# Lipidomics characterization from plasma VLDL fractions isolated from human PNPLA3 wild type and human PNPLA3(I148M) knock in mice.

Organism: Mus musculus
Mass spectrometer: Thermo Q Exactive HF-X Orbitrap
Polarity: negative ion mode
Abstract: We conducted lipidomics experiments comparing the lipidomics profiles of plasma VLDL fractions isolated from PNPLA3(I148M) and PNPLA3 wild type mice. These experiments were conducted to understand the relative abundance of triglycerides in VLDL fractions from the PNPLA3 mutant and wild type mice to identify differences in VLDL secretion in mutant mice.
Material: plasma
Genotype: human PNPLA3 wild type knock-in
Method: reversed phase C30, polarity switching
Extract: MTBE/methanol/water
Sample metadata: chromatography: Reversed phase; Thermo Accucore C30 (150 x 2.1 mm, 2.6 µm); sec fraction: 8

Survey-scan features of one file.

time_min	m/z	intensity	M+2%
1.50	282.0985	7.6e4	-
1.52	227.7934	4.3e4	-
1.58	844.9484	5.8e4	-
1.61	265.1482	1.8e5	-
1.61	293.1401	7.5e4	-
1.61	610.8426	4.0e4	-
1.61	301.5265	4.0e4	-
1.62	225.7956	1.2e5	-
1.62	446.7680	5.9e4	-
1.62	239.0671	5.7e4	-
1.62	250.9807	5.2e4	-
1.62	204.9566	4.8e4	-
1.62	245.9890	4.8e4	-
1.64	249.1169	5.6e4	-
1.64	249.2145	5.1e4	-
1.65	248.9403	1.8e5	-
1.65	347.8758	1.3e5	-
1.65	456.8980	4.5e4	-
1.67	289.0876	1.3e5	-
1.67	224.8951	6.3e4	-
1.67	248.8281	6.0e4	-
1.70	221.8005	1.6e5	-
1.70	250.1604	6.3e4	-
1.70	556.8715	5.1e4	-
1.71	654.8252	5.9e4	-
1.74	582.9089	4.2e4	-
1.75	248.9494	1.4e5	-
1.75	222.8976	1.1e5	-
1.75	624.8585	4.7e4	-
1.77	349.8733	9.4e4	-
1.77	253.0825	4.0e4	-
1.78	249.0042	1.5e5	-
1.80	529.1298	4.9e4	-
1.81	303.9137	1.1e5	-
1.81	237.9308	7.1e4	-
1.81	200.9190	5.3e4	-
1.81	411.1046	5.3e4	-
1.81	328.9043	5.0e4	-
1.81	209.9263	4.9e4	-
1.83	233.1544	6.4e4	-
1.83	350.8561	4.6e4	-
1.86	486.9518	3.8e4	-
1.89	248.7299	6.3e4	-
1.89	297.9853	4.8e4	-
1.89	460.8918	4.2e4	-
1.89	301.5246	3.9e4	-
1.92	456.8978	6.7e4	-
1.92	262.9896	5.8e4	-
1.92	248.8306	5.5e4	-
1.92	235.9332	4.2e4	-
1.94	844.9484	6.7e4	-
1.94	214.8793	4.7e4	-
1.95	226.9656	7.1e4	-
1.95	331.9732	5.5e4	-
1.95	239.9028	5.2e4	-
1.97	249.0062	1.8e5	-
1.97	250.9810	1.7e5	-
1.97	362.8757	1.4e5	-
1.97	260.9162	1.0e5	-
1.97	371.9015	9.1e4	-
1.97	227.0281	9.1e4	-
1.97	247.1053	7.1e4	-
1.97	200.9191	6.6e4	-
1.97	481.9236	5.6e4	-
1.97	356.9141	5.3e4	-
1.97	210.8978	5.3e4	-
2.01	224.9459	8.6e4	-
2.01	460.8921	5.2e4	-
2.01	522.9103	4.6e4	-
2.03	550.9451	5.6e4	-
2.04	514.9216	5.6e4	-
2.04	229.0508	5.2e4	-
2.06	230.9559	8.8e4	-
2.06	446.9064	6.9e4	-
2.06	316.9611	4.4e4	-
2.09	304.9145	5.8e4	-
2.09	396.8915	4.6e4	-
2.09	272.0508	4.1e4	-
2.10	394.8908	4.8e4	-
2.12	248.9494	1.6e5	-
2.12	283.1918	6.9e4	-
2.12	471.9426	5.1e4	-
2.13	249.0063	1.8e5	-
2.13	212.9790	5.8e4	-
2.15	548.8825	3.8e4	-
2.18	272.8988	6.4e4	-
2.21	542.8535	4.2e4	-
2.22	239.0672	5.3e4	-
2.22	210.8977	4.1e4	-
2.25	224.9413	8.1e4	-
2.27	249.0017	1.5e5	-
2.27	522.9098	5.9e4	-
2.27	294.9539	4.2e4	-
2.28	249.2140	4.7e4	-
2.30	248.9373	7.4e4	-
2.30	624.8592	5.5e4	-
2.30	438.8080	3.9e4	-
2.33	357.9046	9.5e4	-
2.33	396.8915	5.6e4	-
2.33	506.8722	3.8e4	-
2.36	248.9448	1.6e5	-
2.37	590.8976	4.6e4	-
2.39	494.8527	4.6e4	-
2.40	492.8560	5.8e4	-
2.40	235.9192	5.3e4	-
2.42	248.9409	1.8e5	-
2.42	326.1879	7.9e4	-
2.42	262.9895	5.0e4	-
2.43	301.5268	4.1e4	-
2.46	486.9524	4.9e4	-
2.49	481.9236	6.1e4	-
2.49	244.0553	5.1e4	-
2.49	237.9309	4.2e4	-
2.51	304.9144	6.1e4	-
2.51	239.9029	5.8e4	-
2.51	359.9028	4.0e4	-
2.52	508.8932	5.7e4	-
2.52	540.9234	4.9e4	-
2.52	652.8287	4.6e4	-
2.54	485.1402	8.8e4	-
2.54	616.8699	5.2e4	-
2.55	224.9404	8.5e4	-
2.55	248.8289	5.9e4	-
2.55	480.9607	4.2e4	-
2.55	602.8535	3.9e4	-
2.56	204.9565	5.8e4	-
2.58	582.9084	6.0e4	-
2.60	346.9970	5.9e4	-
2.60	494.8526	4.2e4	-
2.61	446.9064	7.8e4	-
2.61	247.7948	4.9e4	-
2.63	392.8199	9.9e4	-
2.63	380.9311	8.3e4	-
2.63	230.0416	4.2e4	-
2.64	225.9083	1.5e5	-
2.64	256.9554	1.3e5	-
2.64	209.9265	9.9e4	-
2.64	227.9065	8.3e4	-
2.64	248.8264	5.6e4	-
2.64	210.8976	5.2e4	-
2.67	239.0670	4.5e4	-
2.67	245.9889	4.0e4	-
2.69	257.9394	1.7e5	-
2.69	348.8583	1.5e5	-
2.69	227.0282	7.2e4	-
2.69	534.8669	5.5e4	-
2.69	273.0339	5.0e4	-
2.70	272.8987	5.9e4	-
2.70	610.8425	5.4e4	-
2.75	331.9731	4.9e4	-
2.79	250.1602	5.5e4	-
2.79	326.9038	4.6e4	-
2.81	249.1186	6.8e4	-
2.81	226.8006	4.8e4	-
2.82	249.0063	1.7e5	-
2.82	481.9240	5.0e4	-
2.82	460.8920	4.6e4	-
2.84	378.9330	1.6e5	-
2.84	540.9233	5.7e4	-
2.84	514.8946	4.9e4	-
2.85	534.9312	7.4e4	-
2.85	390.8218	7.1e4	-
2.85	486.9519	6.4e4	-
2.85	556.8715	6.0e4	-
2.85	576.8830	5.3e4	-
2.85	542.8535	4.6e4	-
2.91	212.9876	4.7e4	-
2.93	244.0554	4.0e4	-
2.96	250.9806	1.1e5	-
2.96	224.9411	9.9e4	-
2.97	273.0338	4.2e4	-
2.99	339.2003	1.1e5	-
3.00	356.9141	6.0e4	-
3.00	229.0508	5.4e4	-
3.00	561.8786	3.8e4	-
3.02	359.9025	4.6e4	-
3.05	356.8881	6.6e4	-
3.05	534.8662	5.0e4	-
3.05	243.0604	4.9e4	-
3.05	226.8007	3.8e4	-
3.06	239.0671	3.9e4	-
3.07	481.9236	5.6e4	-
3.07	346.9969	5.3e4	-
3.07	616.8703	5.1e4	-
3.07	224.8952	4.1e4	-
3.09	652.8281	7.6e4	-
3.10	446.9062	7.5e4	-
3.12	242.1764	5.1e4	-
3.13	248.9494	1.5e5	-
3.13	602.8534	5.7e4	-
3.15	540.9241	5.6e4	-
3.16	238.0080	1.3e5	-
3.16	844.9475	8.0e4	-
3.16	248.8291	6.8e4	-
3.16	494.8720	4.3e4	-
3.18	331.9731	7.6e4	-
3.18	394.8910	6.1e4	-
3.18	249.9638	4.2e4	-
3.21	426.8863	6.9e4	-
3.22	339.9045	1.8e5	-
3.22	208.0726	6.5e4	-
3.22	554.9388	3.9e4	-
3.25	396.8916	6.0e4	-
3.25	272.8989	5.0e4	-
3.25	414.9851	4.5e4	-
3.27	506.8725	5.8e4	-
3.28	229.0080	7.3e4	-
3.28	249.2142	6.4e4	-
3.28	249.9638	5.6e4	-
3.28	621.8684	4.4e4	-
3.30	224.9430	9.1e4	-
3.30	249.1173	6.3e4	-
3.30	348.8577	6.3e4	-
3.30	522.9102	6.3e4	-
3.30	235.9192	6.2e4	-
3.30	503.9068	3.9e4	-
3.31	638.8134	4.8e4	-
3.31	284.9428	4.1e4	-
3.33	572.8219	4.6e4	-
3.33	376.0681	4.1e4	-
3.34	249.0018	1.5e5	-
3.34	513.3694	1.4e5	-
3.34	641.3784	9.0e4	-
3.34	642.8072	7.1e4	-
3.34	542.8535	6.8e4	-
3.34	490.8585	5.6e4	-
3.34	353.9548	5.5e4	-
3.34	587.9067	4.3e4	-
3.34	212.9876	4.0e4	-
3.36	561.8787	5.6e4	-
3.36	362.9412	3.8e4	-
3.37	285.9091	7.3e4	-
3.37	304.9144	6.3e4	-
3.39	242.1765	6.0e4	-
3.39	272.0508	5.2e4	-
3.39	201.0988	4.4e4	-
3.40	616.8700	5.7e4	-
3.42	556.8713	5.9e4	-
3.42	244.0555	5.6e4	-
3.42	248.8304	5.5e4	-
3.42	328.9045	3.9e4	-
3.43	590.8981	5.3e4	-
3.43	335.8914	4.9e4	-
3.43	658.8196	4.9e4	-
3.45	250.9806	6.6e4	-
3.46	247.7948	6.4e4	-
3.46	316.9613	5.5e4	-
3.46	602.8537	5.2e4	-
3.46	521.8904	5.1e4	-
3.46	243.0605	5.0e4	-
3.46	548.9480	4.8e4	-
3.48	224.9391	1.0e5	-
3.48	552.9427	8.2e4	-
3.48	245.9890	5.0e4	-
3.49	249.0510	1.6e5	-
3.49	424.8885	1.4e5	-
3.49	248.8271	6.7e4	-
3.49	452.9234	4.6e4	-
3.51	484.3322	6.9e4	-
3.51	371.1191	6.6e4	-
3.52	346.9973	5.5e4	-
3.52	598.9224	4.1e4	-
3.56	262.9896	6.0e4	-
3.56	301.5260	4.8e4	-
3.56	260.9160	4.3e4	-
3.58	396.8917	4.6e4	-
3.59	248.9367	1.1e5	-
3.59	239.0671	5.1e4	-
3.61	728.4366	6.9e4	-
3.61	299.9192	4.2e4	-
3.62	285.9090	6.0e4	-
3.62	576.8829	5.5e4	-
3.62	514.8937	5.3e4	-
3.65	588.8355	4.8e4	-
3.67	350.2707	1.8e5	-
3.67	227.9066	1.5e5	-
3.67	239.9029	7.8e4	-
3.67	356.9140	5.9e4	-
3.67	204.9565	5.2e4	-
3.67	214.8792	4.7e4	-
3.68	249.1202	6.5e4	-
3.68	346.9965	5.0e4	-
3.70	638.8128	6.2e4	-
3.70	561.8778	5.2e4	-
3.70	243.0605	4.9e4	-
3.70	460.8923	4.7e4	-
3.71	212.9648	6.9e4	-
3.71	590.8973	5.7e4	-
3.73	249.0151	7.0e4	-
3.73	508.8930	6.0e4	-
3.73	634.8810	5.1e4	-
3.73	253.1448	4.8e4	-
3.73	376.0680	4.2e4	-
3.74	316.0963	4.8e4	-
3.74	574.8191	4.4e4	-
3.74	301.5283	4.0e4	-
3.76	548.8825	4.9e4	-
3.76	226.8007	3.9e4	-
3.77	348.8585	1.9e5	-
3.79	658.8194	5.3e4	-
3.79	584.8410	5.2e4	-
3.80	371.8764	9.2e4	-
3.80	452.9231	5.3e4	-
3.80	588.8350	5.1e4	-
3.80	294.9541	3.9e4	-
3.82	680.4153	1.3e5	-
3.83	248.9494	1.6e5	-
3.83	239.0672	5.2e4	-
3.83	249.1167	4.9e4	-
3.83	542.8531	4.8e4	-
3.83	224.8955	3.8e4	-
3.85	316.9609	4.7e4	-
3.86	272.0506	5.4e4	-
3.86	231.0484	4.2e4	-
3.86	504.8796	4.1e4	-
3.88	212.9790	6.2e4	-
3.88	681.4190	6.2e4	-
3.89	208.0725	6.2e4	-
3.91	356.8882	6.0e4	-
3.91	230.0416	4.9e4	-
3.91	393.9436	4.9e4	-
3.92	224.9435	7.3e4	-
3.92	304.9144	6.4e4	-
3.92	235.9192	5.9e4	-
3.92	480.9608	5.7e4	-
3.92	576.8826	4.3e4	-
3.92	544.8468	4.1e4	-
3.94	224.9406	1.0e5	-
3.94	359.9028	4.7e4	-
3.95	249.1177	6.6e4	-
3.95	316.0964	4.7e4	-
3.97	506.8717	5.9e4	-
3.97	301.5258	5.4e4	-
3.97	272.8987	4.3e4	-
3.98	472.9114	4.5e4	-
4.00	494.8527	5.7e4	-
4.00	514.8939	5.1e4	-
4.00	632.8827	4.9e4	-
4.00	244.0554	4.7e4	-
4.01	248.8279	8.1e4	-
4.03	249.0028	1.8e5	-
4.05	481.9238	4.7e4	-
4.06	248.7298	1.2e5	-
4.06	243.0603	6.4e4	-
4.06	588.8351	5.0e4	-
4.06	316.9607	4.6e4	-
4.06	504.8785	3.9e4	-
4.07	658.8200	6.6e4	-
4.07	452.9232	4.1e4	-
4.09	574.8184	4.4e4	-
4.10	844.9480	9.1e4	-
4.10	460.8917	5.7e4	-
4.10	242.1765	5.2e4	-
4.10	424.9338	4.3e4	-
4.12	514.8939	5.4e4	-
4.13	556.8711	6.6e4	-
4.15	248.9446	1.9e5	-
4.15	426.8863	6.2e4	-
4.15	572.8212	4.0e4	-
4.16	357.0906	5.5e4	-
4.16	212.9790	5.4e4	-
4.18	248.8298	7.0e4	-
4.18	548.9484	5.6e4	-
4.19	573.8913	5.2e4	-
4.21	534.8672	4.3e4	-
4.22	561.8784	5.4e4	-
4.22	201.0989	4.9e4	-
4.22	353.9548	4.8e4	-
4.24	369.8784	1.7e5	-
4.24	480.9600	4.4e4	-
4.25	224.9380	1.0e5	-
4.25	248.8262	5.4e4	-
4.28	394.8911	5.9e4	-
4.30	548.8829	5.8e4	-
4.30	362.8759	5.7e4	-
4.33	338.2708	1.8e5	-
4.33	262.9897	5.3e4	-
4.33	582.8825	5.0e4	-
4.34	490.8588	6.8e4	-
4.34	272.8989	4.8e4	-
4.36	590.8977	6.8e4	-
4.37	285.9092	6.8e4	-
4.39	506.8719	7.5e4	-
4.39	362.9415	6.8e4	-
4.39	452.9234	6.7e4	-
4.39	279.0099	4.7e4	-
4.40	576.8833	4.6e4	-
4.40	248.8262	4.5e4	-
4.40	372.9019	4.3e4	-
4.42	242.1766	5.8e4	-
4.43	540.9242	5.1e4	-
4.45	304.9144	5.9e4	-
4.45	584.8409	5.7e4	-
4.45	294.9539	5.5e4	-
4.45	544.8477	4.6e4	-
4.45	201.0989	4.2e4	-
4.46	393.9433	5.2e4	-
4.48	248.8296	7.1e4	-
4.49	371.1188	5.8e4	-
4.49	222.8976	5.7e4	-
